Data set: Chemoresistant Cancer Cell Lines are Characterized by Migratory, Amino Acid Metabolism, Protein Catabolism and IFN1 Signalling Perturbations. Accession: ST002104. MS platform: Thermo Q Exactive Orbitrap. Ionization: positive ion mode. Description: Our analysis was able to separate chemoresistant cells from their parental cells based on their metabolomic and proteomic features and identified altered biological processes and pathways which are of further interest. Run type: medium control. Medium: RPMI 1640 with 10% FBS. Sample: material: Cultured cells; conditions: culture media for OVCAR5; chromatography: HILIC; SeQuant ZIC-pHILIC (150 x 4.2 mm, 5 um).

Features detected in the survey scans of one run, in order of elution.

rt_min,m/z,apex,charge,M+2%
27.08,313.9832,2.4e6,-,-
27.08,308.0910,1.3e6,-,-
27.08,212.0741,1.2e6,-,-
27.08,506.7076,9.3e5,-,-
27.08,168.0690,8.9e5,-,-
27.08,346.9818,8.0e5,-,-
27.08,312.9866,7.1e5,-,-
27.08,193.9881,6.9e5,-,-
27.08,236.0064,5.5e5,-,-
27.08,314.9822,4.7e5,-,-
27.09,233.9673,6.7e5,-,-
27.09,174.0009,6.5e5,-,-
27.09,427.9325,5.1e5,-,-
27.09,280.9353,4.9e5,-,-
27.11,194.0848,7.6e5,-,-
27.11,212.1121,5.9e5,-,-
27.11,121.0189,4.8e5,-,-
27.12,212.1298,8.4e5,-,-
27.12,331.9444,4.9e5,-,-
27.12,339.2642,4.8e5,-,-
27.15,158.1539,2.8e6,-,-
27.17,327.0080,1.6e6,-,-
27.17,278.2116,1.4e6,-,-
27.17,304.2480,1.1e6,-,-
27.17,277.2294,8.7e5,-,-
27.17,199.1692,8.5e5,-,-
27.17,340.3150,6.3e5,-,-
27.17,177.0547,5.4e5,-,-
27.17,447.9152,5.1e5,-,-
27.18,316.2844,2.6e6,1,-
27.18,149.0233,2.2e6,-,-
27.18,163.0754,1.9e6,-,-
27.18,329.0050,1.6e6,-,-
27.18,360.1805,1.5e6,-,-
27.18,497.3378,1.3e6,-,-
27.18,223.0964,1.0e6,-,-
27.18,249.1847,8.6e5,-,-
27.18,295.2381,8.2e5,-,-
27.18,244.2267,5.8e5,-,-
27.18,240.1313,5.1e5,-,-
27.18,324.2164,4.7e5,-,-
27.20,340.2036,1.2e6,-,-
27.20,343.1540,9.5e5,-,-
27.20,192.1384,7.7e5,-,-
27.20,256.1543,5.1e5,-,-
27.20,331.0018,5.0e5,-,-
27.20,265.1039,4.8e5,-,-
27.20,216.2321,4.7e5,-,-
27.21,362.7883,9.2e5,-,-
27.21,286.2738,6.1e5,-,-
27.21,299.2571,5.7e5,-,-
27.21,238.1437,5.6e5,-,-
27.23,453.2570,1.5e6,-,-
27.23,340.3279,1.3e6,-,-
27.23,227.2135,1.2e6,-,-
27.23,340.8038,6.8e5,-,-
27.23,352.3058,6.2e5,-,-
27.23,197.0169,6.0e5,-,-
27.23,173.1647,5.3e5,-,-
27.24,260.1857,8.3e5,-,-
27.24,175.9899,6.3e5,-,-
27.24,273.1849,5.3e5,-,-
27.26,271.2266,1.1e6,-,-
27.26,394.3139,8.1e5,-,-
27.26,144.9883,5.8e5,-,-
27.26,144.9762,4.9e5,-,-
27.28,348.2566,7.3e5,-,-
27.29,232.1906,3.3e6,-,-
27.29,143.0396,1.8e6,-,-
27.29,328.8420,1.6e6,-,-
27.29,313.1757,7.2e5,-,-
27.31,260.2219,1.8e6,-,-
27.31,119.0397,1.4e6,-,-
27.31,85.0639,8.0e5,-,-
27.31,227.0845,5.6e5,-,-
27.32,340.3024,1.7e6,-,-
27.32,265.1038,9.6e5,-,-
27.32,340.1917,7.6e5,-,-
27.34,227.1520,1.6e6,-,-
27.34,114.0914,1.4e6,-,-
27.34,353.2068,1.0e6,-,-
27.34,370.2332,9.6e5,-,-
27.34,454.8476,9.1e5,-,-
27.34,199.1696,6.6e5,-,-
27.35,239.1276,2.8e6,-,-
27.35,331.2540,1.5e6,-,-
27.35,227.1938,1.0e6,-,-
27.35,212.1644,9.8e5,-,-
27.35,192.1384,7.2e5,-,-
27.35,566.4271,7.1e5,-,-
27.35,97.6839,6.5e5,-,-
27.37,393.3110,3.0e6,-,-
27.37,453.4491,2.3e6,-,-
27.37,277.1990,2.1e6,-,-
27.37,215.1754,2.0e6,-,-
27.37,227.1449,9.8e5,-,-
27.37,453.0962,6.9e5,-,-
27.38,195.1231,9.5e5,-,-
27.38,261.1598,6.8e5,-,-
27.40,619.4775,8.2e5,-,-
27.41,456.3523,3.2e6,-,-
27.41,361.2440,1.1e6,-,-
27.41,92.0583,5.9e5,-,-
27.43,453.4295,2.3e6,-,-
27.43,222.1852,2.0e6,-,-
27.43,249.2058,1.4e6,-,-
27.43,352.2374,7.5e5,-,-
27.44,117.5913,7.7e5,-,-
27.46,499.4049,3.2e6,-,-
27.46,473.3785,1.6e6,-,-
27.46,266.2324,1.0e6,-,-
27.47,100.1124,1.8e6,-,-
27.47,416.2674,1.1e6,-,-
27.47,905.6773,9.8e5,-,-
27.47,169.8763,8.0e5,-,-
27.47,155.1179,7.6e5,-,-
27.47,196.1696,7.4e5,-,-
27.49,462.3507,2.7e6,2,-
27.49,453.2579,1.7e6,-,-
27.50,227.1326,1.1e6,-,-
27.50,384.2206,1.0e6,-,-
27.50,138.0913,8.7e5,-,-
27.50,100.1090,8.5e5,-,-
27.52,461.8568,1.8e6,-,-
27.52,372.2407,9.9e5,-,-
27.52,260.1856,8.6e5,-,-
27.52,144.9882,8.0e5,-,-
27.52,228.1951,6.5e5,-,-
27.53,113.3346,2.2e6,-,-
27.53,331.7557,1.2e6,-,-
27.53,331.2017,1.1e6,-,-
27.53,212.1056,9.2e5,-,-
27.53,726.5750,8.5e5,-,-
27.56,699.5449,1.3e6,-,-
27.56,172.1332,9.9e5,-,-
27.56,356.2785,7.7e5,-,-
27.58,725.5714,2.7e6,-,-
27.58,222.1489,1.4e6,-,-
27.58,273.1850,8.1e5,-,-
27.58,365.2063,7.7e5,-,-
27.59,351.2499,3.0e6,2,-
27.59,276.7278,2.2e6,-,-
27.59,227.2183,1.2e6,-,-
27.59,342.2649,1.0e6,-,-
27.61,229.1816,2.9e6,-,-
27.61,340.3149,1.1e6,-,-
27.61,261.1595,6.9e5,-,-
27.62,209.1647,2.6e6,-,-
27.62,113.0710,1.7e6,-,-
27.62,679.6313,1.5e6,-,-
27.62,122.0965,9.4e5,-,-
27.62,212.0846,9.0e5,-,-
27.62,343.3056,8.1e5,-,-
27.64,227.6769,2.1e6,-,-
27.64,273.2367,1.1e6,-,-
27.64,703.4982,8.2e5,-,-
27.64,453.5922,7.7e5,-,-
27.64,464.3347,7.5e5,-,-
27.64,227.2647,6.1e5,-,-
27.65,227.1989,1.8e6,-,-
27.67,227.1452,7.9e5,-,-
27.68,313.1755,7.5e5,-,-
27.70,401.2469,8.5e5,-,-
27.70,129.1022,6.9e5,-,-
27.70,146.9741,5.7e5,-,-
27.70,423.1834,5.1e5,-,-
27.71,353.2065,6.4e5,-,-
27.71,180.1019,5.7e5,-,-
27.71,85.1893,5.1e5,-,-
27.73,340.2939,8.5e5,-,-
27.74,331.2535,1.8e6,-,-
27.74,138.0914,5.7e5,-,-
27.74,123.0553,5.3e5,-,-
27.76,340.3024,1.7e6,2,-
27.76,593.6410,6.4e5,-,-
27.76,469.3381,5.5e5,-,-
27.76,497.3373,5.5e5,-,-
27.77,340.7176,6.9e5,-,-
27.77,145.0970,4.9e5,-,-
27.82,218.1540,6.1e5,-,-
27.82,371.7172,4.9e5,-,-
27.84,277.2294,8.2e5,-,-
27.84,227.2124,7.2e5,-,-
27.84,331.7552,6.9e5,-,-
27.91,144.9621,9.4e5,-,-
27.93,506.7081,7.9e5,-,-
27.94,373.2332,2.7e6,1,-
27.94,168.0688,5.9e5,-,-
27.96,194.0845,5.5e5,-,-
27.97,144.9726,1.5e6,-,-
27.97,158.0966,6.0e5,-,-
27.97,151.0966,5.9e5,-,-
27.99,257.1508,9.6e5,-,-
27.99,146.9680,8.2e5,-,-
28.00,144.9601,2.0e6,-,-
28.02,106.0863,7.7e5,-,-
28.05,504.7090,1.9e6,-,-
28.05,195.1229,7.4e5,-,-
28.06,144.9653,1.9e6,-,-
28.06,104.0706,5.1e5,-,-
